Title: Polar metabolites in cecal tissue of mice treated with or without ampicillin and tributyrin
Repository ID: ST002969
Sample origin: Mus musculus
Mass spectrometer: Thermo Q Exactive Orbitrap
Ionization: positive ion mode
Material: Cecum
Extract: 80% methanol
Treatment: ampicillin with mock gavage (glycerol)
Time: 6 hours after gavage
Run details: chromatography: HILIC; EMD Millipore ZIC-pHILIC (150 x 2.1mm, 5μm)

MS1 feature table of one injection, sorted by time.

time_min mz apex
13.73 361.172 2.5e5
13.73 296.116 1.5e5
13.73 298.097 1.3e5
13.73 117.102 1.2e5
13.73 265.111 1.1e5
13.73 155.045 8.3e4
13.73 256.165 7.6e4
13.73 370.059 7.5e4
13.73 560.206 9.0e4
13.73 506.247 7.8e4
13.76 92.016 4.1e5
13.76 59.060 4.0e5
13.76 164.085 3.8e5
13.76 304.161 2.6e5
13.76 219.097 1.5e5
13.76 158.084 1.2e5
13.76 231.109 1.1e5
13.76 346.161 9.2e4
13.76 294.118 9.2e4
13.76 404.168 8.7e4
13.76 158.118 8.5e4
13.79 136.062 7.9e5
13.79 239.139 7.2e5
13.79 360.150 4.1e5
13.79 365.105 3.0e5
13.79 224.113 2.8e5
13.79 264.108 2.6e5
13.79 348.129 2.2e5
13.79 220.081 2.0e5
13.79 352.116 1.9e5
13.79 228.098 1.9e5
13.79 261.108 1.9e5
13.79 174.087 1.6e5
13.79 267.163 1.3e5
13.79 185.056 1.3e5
13.79 296.134 1.3e5
13.79 404.037 1.0e5
13.79 70.065 9.8e4
13.79 358.106 9.0e4
13.79 325.113 8.2e4
13.79 93.045 7.7e4
13.79 208.045 6.9e4
13.80 669.348 8.8e4
13.80 713.067 7.0e4
13.82 328.114 5.4e5
13.82 184.073 3.5e5
13.82 232.081 1.4e5
13.82 117.066 1.3e5
13.82 58.065 1.2e5
13.82 127.039 1.2e5
13.82 192.050 1.0e5
13.82 226.071 1.0e5
13.82 271.092 7.1e4
13.85 238.092 6.9e5
13.85 128.070 3.2e5
13.85 180.086 2.2e5
13.85 217.129 2.2e5
13.85 89.071 2.0e5
13.85 229.129 1.4e5
13.85 150.112 1.3e5
13.85 163.060 1.2e5
13.85 148.060 1.2e5
13.85 342.139 1.1e5
13.85 145.049 9.2e4
13.85 117.054 9.0e4
13.85 288.120 9.0e4
13.85 253.122 8.1e4
13.85 362.101 7.6e4
13.85 225.072 7.6e4
13.86 556.262 1.2e5
13.86 443.167 9.4e4
13.89 342.166 3.8e5
13.89 206.102 2.8e5
13.89 161.092 2.4e5
13.89 332.075 1.8e5
13.89 245.113 1.6e5
13.89 289.049 1.5e5
13.89 201.016 1.4e5
13.89 170.117 1.3e5
13.89 360.070 1.3e5
13.89 272.113 1.2e5
13.89 367.150 1.2e5
13.89 228.196 1.1e5
13.89 374.203 1.0e5
13.89 173.092 1.0e5
13.89 175.108 1.0e5
13.89 189.087 1.0e5
13.89 68.049 8.9e4
13.89 246.181 8.7e4
13.89 139.050 8.6e4
13.89 246.079 8.5e4
13.89 432.171 8.0e4
13.89 118.122 7.5e4
13.89 163.978 7.2e4
13.89 773.078 3.2e5
13.92 300.129 8.1e5
13.92 190.118 5.8e5
13.92 69.033 4.8e5
13.92 264.119 3.3e5
13.92 135.101 2.4e5
